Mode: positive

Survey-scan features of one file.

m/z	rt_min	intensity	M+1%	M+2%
768.535	15.60	1.2e2	-	-
782.564	15.61	2.6e2	-	-
800.531	15.63	4.4e2	37	-
794.571	15.63	5.2e2	50	-
383.325	15.63	1.4e2	-	-
815.501	15.64	2.5e2	53	-
799.527	15.65	8.8e2	-	-
615.492	15.65	5.4e2	45	17
668.280	15.67	1.2e2	-	-
669.285	15.68	2.6e2	45	22
293.242	15.76	4.5e2	-	-
637.261	15.76	1.8e2	47	-
785.475	15.76	1.2e2	-	-
431.251	15.77	1.1e2	-	-
617.412	15.85	1.2e2	-	-
554.510	15.86	1.4e2	42	-
716.560	15.88	3.0e2	49	-
738.541	15.88	1.8e2	54	-
284.287	15.92	1.2e3	-	-
285.295	15.92	2.9e2	-	-
285.292	15.95	3.0e2	15	-
617.416	15.96	2.6e2	39	-
317.206	15.96	1.3e2	-	-
600.407	15.96	1.3e2	-	-
383.254	15.96	1.2e2	33	-
623.281	15.97	2.6e2	41	14
633.408	15.97	1.2e2	57	-
599.408	15.98	1.1e2	-	-
932.625	15.99	3.9e2	55	22
181.120	15.99	1.7e2	-	-
756.545	15.99	1.2e2	-	-
622.273	15.99	1.2e2	-	-
310.302	16.00	1.4e3	31	4
937.579	16.00	5.8e2	56	20
591.493	16.00	2.9e2	46	13
660.423	16.00	1.5e2	63	28
953.555	16.01	1.6e2	59	-
336.321	16.15	1.7e2	-	-
409.377	16.16	1.1e2	38	-
601.422	16.18	1.4e2	45	17
601.416	16.19	1.1e2	-	-
433.325	16.24	1.6e2	-	-
367.331	16.24	4.0e2	30	-
716.561	16.24	2.7e2	46	-
738.546	16.24	1.2e2	-	-
554.505	16.24	1.2e2	-	-
629.273	16.27	4.3e2	40	-
607.230	16.29	1.3e4	-	-
608.263	16.29	1.2e4	-	-
1235.552	16.29	1.8e2	75	-
642.293	16.29	1.5e2	-	-
695.279	16.29	1.4e2	-	-
607.860	16.30	9.1e3	-	-
609.288	16.30	8.6e3	-	-
609.549	16.30	4.7e3	-	-
606.274	16.30	4.5e3	-	-
610.266	16.30	1.9e3	-	-
610.753	16.30	1.2e3	-	-
622.277	16.30	6.4e2	-	-
689.278	16.30	4.1e2	43	24
645.247	16.30	2.4e2	-	-
612.044	16.30	2.2e2	39	-
705.273	16.30	2.0e2	39	-
683.270	16.30	1.4e2	-	-
712.294	16.30	1.4e2	58	-
1212.559	16.30	1.3e2	-	-
696.294	16.30	1.3e2	47	-
608.851	16.31	8.7e3	18	-
610.055	16.31	6.7e3	75	-
1213.564	16.31	4.2e3	79	35
655.272	16.31	1.7e3	46	26
611.252	16.31	1.5e3	21	-
611.746	16.31	4.5e2	69	-
605.271	16.31	3.4e2	-	-
637.266	16.31	2.9e2	-	-
608.536	16.31	2.5e2	-	-
701.279	16.31	2.2e2	45	50
1229.565	16.31	1.6e2	76	40
646.277	16.31	1.6e2	50	-
695.286	16.31	1.5e2	-	-
612.745	16.31	1.5e2	-	-
1245.562	16.31	1.1e2	68	42
1261.547	16.31	1.1e2	83	49
607.999	16.32	8.0e3	-	-
609.013	16.32	4.6e3	-	-
639.276	16.32	2.3e3	44	22
651.278	16.32	1.6e3	42	16
610.333	16.32	1.1e3	-	-
623.284	16.32	9.9e2	37	15
673.283	16.32	6.7e2	38	16
621.272	16.32	5.1e2	-	-
638.274	16.32	4.5e2	-	-
667.275	16.32	2.0e2	62	44
694.282	16.32	2.0e2	-	-
687.267	16.32	1.6e2	-	-
595.246	16.32	1.2e2	-	-
1257.560	16.32	1.2e2	90	44
648.313	16.32	1.1e2	-	-
671.269	16.33	4.1e2	51	-
685.282	16.33	1.5e2	-	-
